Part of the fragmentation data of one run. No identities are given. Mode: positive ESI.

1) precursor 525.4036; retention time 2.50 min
86.0971,39
104.1073,238
105.1103,63
124.9997,64
166.0628,16
184.0732,999
185.0762,300
258.1094,31
259.1125,15
341.3076,18
342.3080,63
448.2893,30
507.3630,579
523.6905,51

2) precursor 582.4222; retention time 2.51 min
104.1071,21
184.0726,110
300.2893,20
506.3583,63
524.3687,999
582.4212,101

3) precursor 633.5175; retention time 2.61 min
59.0620,185
195.0358,11
353.1979,25
355.2176,16
515.2410,16
534.3484,7
573.2774,7
615.4257,19
616.1821,9
631.4817,11
633.5156,999

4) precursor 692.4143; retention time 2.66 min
119.0864,95
133.0660,19
219.1741,14
259.1688,16
279.1240,17
295.1194,27
407.2420,24
413.1995,21
541.3153,20
545.2471,63
563.2581,115
601.3058,21
619.3222,39
675.3818,999
692.4124,436

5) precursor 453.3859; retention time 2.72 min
71.0874,19
85.0988,28
87.0449,38
89.0600,183
90.0628,49
100.1132,15
133.0843,207
134.0907,112
151.0944,64
177.1104,20
178.1195,60
196.1220,21
217.0218,11
239.1490,627
240.1525,566
259.0600,48
333.1427,14
418.3664,61
435.3979,62
436.2582,31
436.3335,47
436.3672,999

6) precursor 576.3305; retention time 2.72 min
91.0568,27
119.0861,273
129.0701,16
133.0650,71
133.1000,30
155.1125,17
184.0783,33
217.1268,21
235.1512,43
247.1381,22
263.1241,141
272.2177,46
292.2348,24
307.1101,15
307.1230,18
307.1312,18
374.3111,20
389.3397,21
390.3420,55
390.3584,21
397.1982,135
397.2244,31
404.3600,71
411.1720,43
411.2034,14
424.3313,54
452.3414,22
476.3880,82
476.4032,15
516.2472,32
522.4319,64
531.2700,999
540.4522,16
558.4534,278
559.4078,66
576.3307,453

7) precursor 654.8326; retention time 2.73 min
337.0238,65
393.0848,60
469.1168,34
525.1793,173
526.1808,44
581.2414,577
582.2448,214
637.3026,999
638.3073,500

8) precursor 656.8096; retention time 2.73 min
337.0208,22
338.0233,19
339.0275,16
393.0840,15
394.0871,22
395.0895,17
471.1142,10
525.1815,47
526.1832,72
527.1851,88
581.2422,149
582.2452,109
583.2468,449
584.2495,49
637.3043,247
638.3090,57
639.3093,999
640.3168,147
654.3257,19
656.8041,59

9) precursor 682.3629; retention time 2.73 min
525.1826,30
581.2394,101
637.3010,189
682.3603,999

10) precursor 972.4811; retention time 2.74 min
525.1789,21
581.2403,149
637.3035,999
638.3084,16
654.3287,252
972.4796,188

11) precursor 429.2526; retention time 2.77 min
191.0223,13
295.1939,974
309.2112,30
313.2044,249
327.2256,10
331.2127,17
339.2222,12
369.2291,148
387.2418,18
411.2371,14
411.3423,20
429.2518,999

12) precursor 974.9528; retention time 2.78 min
337.2878,34
338.2929,14
338.3267,14
353.2687,157
525.1815,51
525.1951,25
581.2388,242
581.2670,18
637.3054,999
637.3440,101
638.2983,93
639.3387,28
639.3620,19
642.3463,37
643.3119,56
644.2940,81
644.3187,37
644.4817,28
654.3383,223
659.2819,848
659.3268,47
659.3478,19
662.3092,66
662.3502,28
966.4439,23
966.4855,11
974.9595,677

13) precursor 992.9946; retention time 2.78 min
59.0633,40
393.0899,62
637.3040,999
638.3127,367
654.3093,186
659.1866,80
659.2775,382
660.3021,364
661.2810,240
661.3066,618
662.2800,142
662.3096,258
662.4537,53
662.4882,160
695.3418,857
992.9996,33

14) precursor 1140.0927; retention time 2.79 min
375.2513,44
479.2567,15
581.2500,33
617.4478,17
635.4630,17
637.3021,999
637.4213,52
654.3303,151
659.2813,429
659.3022,146
713.4973,73
746.3929,19
773.4451,38
809.6115,447
966.4351,85
974.9586,895
975.0318,43
975.4438,64
975.4835,21
1140.0758,169

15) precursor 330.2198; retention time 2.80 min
55.0563,62
57.0766,42
59.0624,11
69.0718,29
88.0762,39
91.0544,797
93.0689,66
94.8901,27
95.0872,115
113.0967,44
119.0897,45
121.1044,145
125.1018,78
131.0818,32
147.1188,66
149.0230,999
149.0891,17
149.1011,51
151.1165,34
152.9254,17
167.1038,108
185.1163,19
193.1289,97
205.0818,425
211.1382,151
253.1984,88
270.2858,68
277.2138,421
295.2245,390
295.2490,72
312.3203,123
313.1400,409
313.2288,98
313.2732,74

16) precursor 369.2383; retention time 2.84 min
95.0877,16
157.0979,28
295.1965,371
309.2063,77
313.2091,40
324.3312,40
327.0719,51
331.2225,41
369.2394,999

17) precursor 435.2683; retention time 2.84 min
104.9926,113
137.0177,13
195.0366,16
301.2119,90
314.9856,10
353.2662,999
375.2455,235
417.3668,12
435.2692,254

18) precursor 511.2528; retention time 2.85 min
104.1074,37
184.0738,28
213.0028,49
217.0218,13
353.2667,11
377.1820,38
377.1972,119
377.2289,11
390.9685,52
391.1891,17
395.2012,32
451.2318,999
451.2670,19
511.2530,331

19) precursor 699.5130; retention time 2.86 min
130.9981,13
223.0510,12
295.1930,226
313.2055,75
339.2213,7
368.0098,10
368.2519,20
369.2389,579
369.3063,15
387.1992,8
387.2402,226
405.2538,8
429.2473,14
461.2700,41
461.3033,14
569.4553,13
579.5496,13
583.2623,6
595.1671,13
607.4603,291
625.4244,18
625.4706,371
639.2877,7
639.3182,45
639.4252,17
639.4554,7
639.4754,76
639.5225,11
641.4448,13
699.5061,999

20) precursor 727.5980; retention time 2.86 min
59.0617,118
116.9651,9
195.0341,293
196.0339,135
253.0823,17
253.0951,37
279.1869,8
379.2162,39
396.2579,10
397.2666,142
533.2819,19
533.3033,32
533.4351,19
664.4536,38
664.4721,102
667.4849,38
667.5065,81
707.5004,53
727.5984,999

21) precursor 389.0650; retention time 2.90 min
116.9680,264
134.9778,36
152.9875,16
195.0357,999
329.0058,15
371.0538,184
389.0642,61

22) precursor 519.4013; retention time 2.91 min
59.0624,15
128.9550,8
161.1305,7
195.0358,10
239.1596,201
267.1849,9
303.2244,49
303.2377,21
305.2441,7
314.2706,7
321.2292,7
325.2710,303
369.2321,5
459.2250,6
501.4018,6
502.3567,15
502.3867,9
519.3995,999

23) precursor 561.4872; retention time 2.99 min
81.0764,6
97.1038,13
147.1187,8
159.1187,6
179.1817,6
195.0318,6
235.1650,7
261.2216,8
275.2383,5
279.2325,24
293.2328,21
321.2834,6
379.2740,6
405.3704,26
419.3848,21
427.3604,6
431.3875,13
501.1189,10
502.2960,72
525.4429,28
525.4803,8
526.3856,11
543.4514,16
543.4715,36
543.4911,41
544.4592,14
559.6666,7
561.4875,999

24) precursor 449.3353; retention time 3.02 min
59.0629,620
116.9700,73
195.0360,76
197.0423,12
311.2676,7
388.9757,25
414.2585,9
414.3260,43
414.3395,78
431.3450,56
432.3390,9
449.3389,999

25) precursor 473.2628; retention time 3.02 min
59.0622,219
88.0759,89
116.9661,113
152.9834,23
195.0350,569
201.0519,35
237.0811,178
279.0964,414
279.1917,31
295.1971,54
336.1880,46
353.2521,35
390.9707,66
413.2178,25
420.3822,38
432.2388,104
473.2620,999

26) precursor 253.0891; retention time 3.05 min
59.0630,340
88.9383,37
114.9533,33
116.9686,633
116.9897,13
134.9789,62
152.9867,18
195.0359,999
253.0869,145

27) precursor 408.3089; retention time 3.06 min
71.0881,42
81.0195,115
94.0257,71
100.1125,17
108.0431,36
136.0707,46
149.0229,260
150.0873,53
151.0984,25
164.1010,62
165.1124,38
167.0346,47
178.1202,95
192.1372,69
195.1220,62
206.1528,72
220.1688,62
221.1740,617
222.1811,68
236.1630,24
248.1624,60
249.1686,27
250.1773,999
261.1534,17
266.1721,372
278.2091,18
279.1664,12
294.1687,45
334.3041,15
362.3076,193
373.2672,16
390.3003,17
391.2841,140
391.3430,87
406.2898,250
408.3074,821

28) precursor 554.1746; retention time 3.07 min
73.0490,36
149.0524,11
207.0295,57
223.0617,292
225.0421,27
229.0753,10
241.0739,31
267.0006,189
268.9767,21
281.0499,166
285.0057,37
297.0805,84
299.0444,12
299.0593,17
315.0951,16
341.0194,29
355.0702,710
371.1016,999
415.0500,18
419.1761,62
420.1925,57
429.0832,23
519.1326,74
537.1525,104
537.4146,10
537.4538,10
554.1742,127

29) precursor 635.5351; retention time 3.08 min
59.0625,162
103.0864,6
250.1223,10
250.1815,7
337.2100,36
353.1923,15
353.2593,12
355.2142,194
373.2236,69
383.3069,21
441.3228,36
479.1988,7
538.4326,17
553.2560,65
555.4586,24
573.2735,15
575.2284,15
575.3604,7
617.5116,8
633.4177,12
633.5048,8
635.5303,999

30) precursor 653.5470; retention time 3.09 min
59.0629,153
417.2641,30
581.2302,26
590.5410,35
591.1791,18
591.3678,18
653.5403,999

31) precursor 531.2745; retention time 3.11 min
91.0572,7
111.0460,7
117.0703,8
119.0854,539
129.0533,8
133.0646,89
135.0796,16
157.1032,7
199.1115,9
235.1481,27
237.1664,5
243.1015,21
261.1129,12
263.1282,80
277.1076,6
279.1176,12
307.1168,38
397.2000,103
411.1757,75
529.5679,7
531.2712,999

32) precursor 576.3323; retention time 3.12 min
119.0851,329
133.0615,19
133.0679,53
135.0823,17
145.1027,11
161.1363,12
171.1175,12
184.0689,26
199.1147,15
217.0206,13
221.1379,11
237.1611,15
243.1003,11
263.1278,112
277.1282,40
307.1172,57
318.2544,13
395.1779,14
395.3280,11
397.1999,117
403.3575,11
411.1557,11
411.1809,54
462.3629,16
479.4074,23
496.4236,43
516.2200,17
522.4438,29
523.0679,25
531.2731,999
531.3140,25
540.0136,13
540.4490,69
558.4573,164
559.3032,67
576.3268,449

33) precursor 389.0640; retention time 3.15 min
116.9680,233
134.9799,40
152.9882,20
195.0364,999
310.9949,11
329.0067,19
371.0564,196
389.0618,61

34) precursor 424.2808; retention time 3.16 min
55.0599,24
59.0656,34
89.0600,109
133.0855,140
149.0196,98
237.1478,289
239.1523,278
266.1554,215
323.2306,119
364.1919,42
364.2098,95
406.2421,44
407.3109,67
407.3473,389
422.2748,136
424.2779,999

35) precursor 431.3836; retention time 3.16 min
59.0619,29
69.0708,35
81.0695,19
81.0784,19
95.0907,20
109.1059,15
116.9688,142
117.0754,30
121.1002,54
125.1025,16
129.0576,16
134.9792,40
135.1270,32
149.1379,51
152.9884,52
165.0831,27
165.0969,85
173.1344,100
181.1558,28
191.1459,72
193.1619,29
195.0370,751
195.0585,56
198.1878,29
228.1962,72
237.0844,999
244.1914,157
244.2560,76
315.2335,49
321.2218,235
413.3446,71
431.3825,854

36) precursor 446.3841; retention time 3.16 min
59.0631,469
60.0624,74
60.0673,87
95.0832,50
165.0988,99
203.1786,18
244.1887,20
281.2521,187
299.2586,213
429.3778,26
446.3853,999

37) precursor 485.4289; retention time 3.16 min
55.0569,38
59.0591,19
100.0330,25
100.1138,484
195.0368,35
291.1848,22
450.4124,107
485.4323,999

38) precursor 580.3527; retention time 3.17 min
116.9684,68
171.1051,10
195.0354,999
544.4697,23
544.4894,34
562.4786,32
562.4976,18
580.3531,260

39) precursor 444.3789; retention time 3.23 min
59.0626,525
83.0872,19
100.1123,152
112.9946,7
149.1341,6
165.1246,20
250.1255,8
309.2086,94
310.2127,306
323.2208,98
324.2284,640
325.2287,32
327.2255,20
328.2245,68
341.2374,47
342.2386,124
342.2635,7
347.3269,10
383.2472,16
384.2516,250
386.3340,29
391.3672,10
402.2609,37
408.3973,7
409.3562,25
427.3276,7
444.3780,999

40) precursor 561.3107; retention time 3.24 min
217.0177,999
367.2825,135
501.2802,16
561.3087,298

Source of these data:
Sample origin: Homo sapiens
Clinical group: healthy control
Method: positive mode QTOF
Material: fasted plasma
Dataset: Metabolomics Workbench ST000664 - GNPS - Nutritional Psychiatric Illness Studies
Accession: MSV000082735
